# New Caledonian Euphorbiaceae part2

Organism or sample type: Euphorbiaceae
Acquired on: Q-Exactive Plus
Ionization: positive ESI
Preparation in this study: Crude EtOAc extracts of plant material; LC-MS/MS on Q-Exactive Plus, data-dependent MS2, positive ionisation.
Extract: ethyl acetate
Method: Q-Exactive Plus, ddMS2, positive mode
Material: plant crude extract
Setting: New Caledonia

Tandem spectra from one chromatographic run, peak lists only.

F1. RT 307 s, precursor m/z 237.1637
tall (above 33% of base peak): 237.1639,195.1168,181.1010 | medium (8-33%): 209.1318,196.1201,182.1045,155.0855,57.0706 | short (below 8%): 222.1404,213.9228,208.1249,201.9232,194.1089,193.1017,183.9115,180.0930,179.0859,166.0777,131.0855,95.0859,93.0703,81.0702,55.9350

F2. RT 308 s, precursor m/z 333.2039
tall (above 33% of base peak): 333.2034 | short (below 8%): 275.1093,181.0708,119.0854,95.0857,81.0703,69.0704,54.0402

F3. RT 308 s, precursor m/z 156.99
tall (above 33% of base peak): 125.0026,115.9642,106.9922,74.9381 | medium (8-33%): 133.9746,97.0079,92.9485,78.9975 | short (below 8%): 142.0777

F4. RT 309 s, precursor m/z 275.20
tall (above 33% of base peak): 275.2005,147.1168,145.1012,135.1168,133.1012,131.0855,121.1013,119.0856,107.0859,105.0702,95.0859,93.0703,91.0547,81.0704 | medium (8-33%): 257.2250,257.1899,217.1955,215.1798,187.1482,175.1483,173.1332,161.1322,159.1170,149.1329,135.0806,123.1171,123.0806,121.0649,109.1014,109.0652,83.0862,83.0495,79.0546,69.0704,67.0548,55.0550

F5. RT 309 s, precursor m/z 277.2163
tall (above 33% of base peak): 149.1324,135.1169,121.1013,107.0858,95.0859,93.0703,81.0704,79.0548,67.0549 | medium (8-33%): 277.2162,163.1481,161.1326,147.1168,145.1013,133.1012,131.0856,119.0857,111.0810,109.1015,105.0702,97.1012,91.0546,83.0860,69.0705,55.0550 | short (below 8%): 259.2054,235.1691,171.1173,163.1118,159.1163,157.1013,151.1115,123.1172,97.0655,95.0496,55.0185

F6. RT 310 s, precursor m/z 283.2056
tall (above 33% of base peak): 283.2055,213.1273,199.1117 | medium (8-33%): 241.1586,227.1430,201.1273,187.1117,185.0960,175.1117,173.0960,161.0960,147.0804,123.1169,83.0861,69.0705 | short (below 8%): 240.1508,228.1464,215.1430,214.1324,200.1155,198.1041,189.1277,184.0885,171.0804,159.0805,135.1167,121.1013,109.1014,107.0860,97.1016,95.0860,93.0702,81.0704,57.0706,55.0549

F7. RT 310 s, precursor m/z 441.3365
tall (above 33% of base peak): 137.1325,123.1170,109.1014,95.0859,81.0704 | medium (8-33%): 395.3315,227.1789,215.1427,201.1271,199.1485,187.1479,185.1326,177.1275,173.1322,171.1165,161.1327,159.1167,149.1325,147.1167,145.1006,135.1170,133.1013,121.1014,119.0856,107.0860,93.0705,85.0653,83.0860,69.0705,67.0548,57.0706 | short (below 8%): 223.1328,191.1794,189.1640,131.0858,97.1015

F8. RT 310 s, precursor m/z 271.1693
tall (above 33% of base peak): 271.1691,225.1637,171.1167 | medium (8-33%): 226.1671,169.1012,159.1168,157.1012,155.0855,131.0856,95.0859 | short (below 8%): 254.1126,201.0908,183.1168,175.0753,172.1202,147.0804,145.1012,143.0856,85.0652

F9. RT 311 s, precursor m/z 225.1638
tall (above 33% of base peak): 225.1638,169.1013,155.0856,131.0856 | medium (8-33%): 197.1326,183.1169,145.1013,143.0856,105.0702,95.0860 | short (below 8%): 211.1480,210.1407,196.1247,184.1222,170.1052,157.1014,156.0888,132.0890,119.0858,83.0861,81.0704,69.0706,55.0550

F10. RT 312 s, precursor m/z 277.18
tall (above 33% of base peak): 137.0597 | medium (8-33%): 149.1325,135.1169,121.1013,111.0444,107.0858,95.0859,93.0703,81.0704,79.0547,69.0705,67.0549 | short (below 8%): 175.1120,171.1166,163.1118,161.1322,161.0960,157.1013,147.1167,145.1013,138.0631,133.1013,131.0854,119.0858,109.1016,109.0651,105.0701,91.0547,83.0860,57.0706,55.0550,55.0183

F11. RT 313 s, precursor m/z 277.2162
tall (above 33% of base peak): 137.0598,135.1169,121.1014,107.0859,93.0703,81.0704,79.0548 | medium (8-33%): 277.2162,149.1324,147.1170,133.1013,119.0857,111.0444,109.1015,105.0703,95.0859,91.0546,83.0861,69.0705,67.0549,55.0549 | short (below 8%): 175.1119,163.1484,163.1120,161.1323,161.0961,159.1168,157.1013,149.0962,145.1010,138.0628,131.0858,123.1171,109.0649,97.1017,97.0653

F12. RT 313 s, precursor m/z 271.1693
tall (above 33% of base peak): 225.1638,171.1168 | medium (8-33%): 271.1697,254.1127,226.1671,169.1009,159.1168,155.0854,131.0856,95.0859 | short (below 8%): 201.0913,183.1170,175.0755,157.1012,147.0806,145.1012,143.0853,119.0855,109.1014,105.0701,85.0652,81.0705

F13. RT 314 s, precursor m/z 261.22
tall (above 33% of base peak): 261.2213,243.2108,163.1482,149.1325,135.1169,121.1014,107.0859,95.0859,93.0703,81.0704,79.0548,67.0549 | medium (8-33%): 201.1635,187.1483,177.1638,175.1477,173.1324,161.1325,159.1168,147.1169,145.1011,133.1013,131.0856,123.1172,119.0857,117.0703,109.1015,105.0702,99.0808,91.0547,85.0652,83.0860,69.0705,55.0549 | short (below 8%): 97.0651,57.0707

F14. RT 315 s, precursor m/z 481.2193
tall (above 33% of base peak): 273.1457 | medium (8-33%): 481.2132,333.1675,274.1488,145.1010 | short (below 8%): 421.1962,215.1422,187.1478,173.0961,171.0417,143.0854,107.0856

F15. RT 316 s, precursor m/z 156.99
tall (above 33% of base peak): 125.0026,115.9642,106.9922 | medium (8-33%): 133.9746,97.0079,92.9484,78.9975,74.9380

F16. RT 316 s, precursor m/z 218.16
tall (above 33% of base peak): 161.0959 | medium (8-33%): 175.1116,162.0993 | short (below 8%): 218.1618,135.0802

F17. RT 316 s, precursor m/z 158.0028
tall (above 33% of base peak): 125.0026,115.9642,106.9922 | medium (8-33%): 128.9508,117.9596,97.0079,78.9975,74.9381 | short (below 8%): 135.9700,135.9453,133.9746,102.0916,92.9484,76.9335,55.9351

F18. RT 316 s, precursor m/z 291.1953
tall (above 33% of base peak): 145.1012,131.0855,119.0856,117.0699,109.0650,105.0701,93.0703,91.0546,81.0704,67.0548,57.0342 | medium (8-33%): 291.1947,217.1584,199.1478,175.1115,161.0962,159.1175,157.1009,147.0803,143.0856,135.1167,135.0806,133.1009,129.0696,121.1015,109.1014,107.0858,107.0495,97.0652,95.0860,95.0495,85.0652,83.0859,79.0548,69.0705,55.0550

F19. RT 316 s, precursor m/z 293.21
tall (above 33% of base peak): 137.0961 | medium (8-33%): 293.2130,275.1997,165.1275,163.1120,151.1114,149.0961,147.1169,145.1010,135.0801,133.1013,131.0855,121.1012,119.0856,109.1013,109.0652,107.0858,105.0701,95.0859,95.0495,93.0702,91.0546,85.0652,83.0860,81.0703,79.0547,69.0705,67.0548,57.0705,57.0342 | short (below 8%): 247.2055,191.1429,159.1165,135.1170,117.0699,55.0550

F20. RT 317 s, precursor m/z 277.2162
tall (above 33% of base peak): 135.1169,121.1014,107.0859,93.0703,81.0704,79.0548 | medium (8-33%): 277.2161,149.1325,147.1170,133.1013,119.0857,109.1014,105.0702,95.0859,91.0546,83.0860,69.0705,67.0549,55.0549 | short (below 8%): 235.1693,221.1535,173.1327,163.1481,161.1332,159.1166,145.1011,136.1202,131.0855,123.1169,117.0702,97.1013,57.0706

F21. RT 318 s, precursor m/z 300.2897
tall (above 33% of base peak): 300.2895,104.0709,58.0658 | medium (8-33%): 282.2793,71.0861,57.0706 | short (below 8%): 264.2685,252.2684,95.0858,85.1018,83.0859,81.0704,69.0704,67.0547,56.0502

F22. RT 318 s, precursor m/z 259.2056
tall (above 33% of base peak): 185.1322,173.1324,171.1167,159.1167,133.1012,131.0854,117.0701 | medium (8-33%): 259.2052,241.1944,199.1482,161.1322,160.1203,157.1010,147.1164,145.1010,143.0854,129.0699,119.0856,105.0700,95.0859,81.0704,69.0705,55.0548 | short (below 8%): 225.8867,207.8763,175.1474,175.1115,121.1013,109.1015,107.0857,93.0702,91.0545,83.0860,79.0546,67.0548,57.0706

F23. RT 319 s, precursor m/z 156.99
tall (above 33% of base peak): 125.0025,115.9641,106.9921 | medium (8-33%): 133.9744,97.0078,92.9484,74.9380 | short (below 8%): 78.9974

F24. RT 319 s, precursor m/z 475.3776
tall (above 33% of base peak): 217.1584,199.1479,189.1629,149.1325,149.0965,147.1168,135.1164,135.0804,133.1009,123.1168,121.1011,109.1012,107.0856,95.0858,81.0704 | medium (8-33%): 439.3557,205.1588,203.1790,203.1424,201.1637,187.1480,185.1321,175.1483,163.1481,161.1320,159.1162,137.1320,127.1116,123.0805,119.0855,111.0805,93.0700,83.0858,69.0702,67.0546,55.0548

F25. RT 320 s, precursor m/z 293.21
tall (above 33% of base peak): 293.2108,151.1115,95.0495 | medium (8-33%): 275.2007,165.1273,163.1114,149.0958,133.1011,125.0960,121.1009,119.0858,109.1013,109.0650,107.0858,105.0702,95.0858,93.0704,91.0547,83.0859,81.0704,79.0547,71.0860,69.0703,67.0549,57.0706,55.0549 | short (below 8%): 247.2050,177.1260,159.1165,145.1010,137.0957,135.0803,131.0858,123.0803,111.0805,99.0804

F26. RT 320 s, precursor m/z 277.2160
tall (above 33% of base peak): 135.1168,121.1013,107.0858,93.0702,81.0703,79.0547 | medium (8-33%): 277.2156,149.1323,147.1168,133.1012,119.0857,109.1013,105.0701,95.0858,91.0544,83.0859,69.0705,67.0548,55.0549 | short (below 8%): 235.1692,171.1170,163.1483,161.1319,159.1172,145.1010,136.1203,131.0855,123.1170,117.0700,97.1015,94.0737,57.0705

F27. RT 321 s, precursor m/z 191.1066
tall (above 33% of base peak): 173.0959,145.1010 | medium (8-33%): 191.1064,174.0993,161.0961,158.0725,155.0853,147.0804,121.0648,105.9631 | short (below 8%): 163.1117,163.0277,146.1042,135.1168,135.0805,135.0441,133.1011,131.0856,121.1011,107.0858,105.0700,95.0859,93.0702,81.0702,79.0547,69.0704,56.9653

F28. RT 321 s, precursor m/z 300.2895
tall (above 33% of base peak): 300.2897,104.0709,58.0658 | medium (8-33%): 85.1015,81.0705,71.0861,57.0706 | short (below 8%): 215.0336,199.1118,185.1323,185.0960,173.1324,145.1014,143.0855,133.1010,121.1016,119.0857,109.1013,107.0856,97.1015,95.0857,93.0702,83.0859,69.0703,67.0548,55.0549

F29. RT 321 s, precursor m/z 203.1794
tall (above 33% of base peak): 203.1793,147.1167,109.1014,107.0857,95.0859 | medium (8-33%): 175.1479,161.1324,161.0960,133.1012,123.1170,121.1013,119.0857,105.0702,93.0702,91.0546,84.9602,81.0704 | short (below 8%): 185.1319,162.9735,148.1205,145.1010,143.0854,135.1169,120.0887,96.0892,83.0859,79.0547,69.0705,67.0548,55.0548

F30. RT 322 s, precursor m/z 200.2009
tall (above 33% of base peak): 200.2008 | medium (8-33%): 102.0917,88.0761,57.0706 | short (below 8%): 157.1007,145.1009,144.1378,130.1227,128.9509,116.1072,100.0760,97.1017,95.0858,85.1017,83.0860,81.0705,74.0970,74.0606,71.0861,71.0497,69.0705,63.9549,55.0549

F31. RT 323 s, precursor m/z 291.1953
tall (above 33% of base peak): 249.1848,147.0804,145.1012,131.0857,119.0858,107.0859,105.0703,97.1016,91.0546,81.0704,79.0548,67.0548,55.0549 | medium (8-33%): 273.1849,203.1429,161.0959,159.1166,157.1013,149.0957,147.1170,143.0857,135.0803,133.1012,129.0700,125.0961,117.0699,109.1015,107.0493,95.0858,95.0496,93.0702,83.0861,83.0494,69.0704,69.0340,55.0184

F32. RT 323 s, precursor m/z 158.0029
tall (above 33% of base peak): 125.0027,115.9643,106.9923 | medium (8-33%): 128.9509,117.9597,97.0080,78.9976,74.9381 | short (below 8%): 135.9702,135.9454,133.9747,102.0916,92.9485,76.9336,55.9351

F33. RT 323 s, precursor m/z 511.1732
tall (above 33% of base peak): 249.2178,182.9960,119.0855,69.0344

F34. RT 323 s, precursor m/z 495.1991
tall (above 33% of base peak): 495.1995,105.0338 | short (below 8%): 435.1785,373.1630,231.1397,203.1423,147.9777,147.1174

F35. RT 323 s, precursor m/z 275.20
tall (above 33% of base peak): 275.2006,147.1169,133.1013,119.0858,105.0702,91.0547 | medium (8-33%): 257.1893,173.1328,161.1324,159.1167,145.1011,131.0856,121.1017,117.0700,109.1014,107.0859,95.0860,93.0704,83.0862,81.0704,79.0547,69.0705,67.0549,55.0550 | short (below 8%): 239.1800,197.1324,183.1171,169.1015,163.1115,157.1012,149.0963,143.0855,135.1168,134.1043,109.0652,97.1017

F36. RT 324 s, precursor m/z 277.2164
tall (above 33% of base peak): 149.1324,135.1169,121.1013,107.0858,95.0859,93.0703,81.0704,79.0547 | medium (8-33%): 277.2157,161.1321,147.1169,133.1013,119.0856,109.1014,105.0702,91.0546,83.0860,69.0705,67.0549,55.0549 | short (below 8%): 235.1695,185.1325,175.1480,171.1165,163.1483,161.0958,159.1167,145.1011,136.1199,134.1046,131.0858,123.1168,123.0807,117.0699,97.1016,57.0704

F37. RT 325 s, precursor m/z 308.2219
tall (above 33% of base peak): 192.1382,164.1070,71.0861 | medium (8-33%): 290.2116,125.0962,107.0859,99.0808,97.1015,67.0548 | short (below 8%): 262.2160,193.1415,165.1273,138.1274,135.0803,109.1014,95.0859,93.0703,81.0703,80.0499,79.0548,55.0549

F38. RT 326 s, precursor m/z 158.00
tall (above 33% of base peak): 125.0026,115.9642,106.9922 | medium (8-33%): 133.9745,117.9596,97.0079,78.9975,74.9380 | short (below 8%): 135.9701,135.9453,128.9507,102.0917,92.9485,76.9335,55.9351

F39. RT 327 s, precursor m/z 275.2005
tall (above 33% of base peak): 275.2002,147.1167,133.1012,119.0856,105.0701,95.0859,91.0546,81.0703 | medium (8-33%): 257.1891,239.1793,219.1742,185.1320,183.1168,173.1324,161.1324,159.1167,157.1007,149.0963,145.1010,135.1170,131.0855,121.1013,117.0702,109.1014,109.0651,107.0857,93.0702,83.0860,79.0547,69.0705,67.0548,57.0342,55.0549 | short (below 8%): 163.1116,135.0806,129.0699

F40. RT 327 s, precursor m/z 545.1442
tall (above 33% of base peak): 487.1018,471.1072,459.1070 | medium (8-33%): 488.1057,472.0688,470.0991,460.1113,456.0821,455.0755,445.0909,444.0828,441.0997,429.0995,428.0868,427.0809,414.0734 | short (below 8%): 545.1447,502.1246,457.0887,453.0956,446.0942,442.1050,438.0737,430.1119,426.0741,415.0797
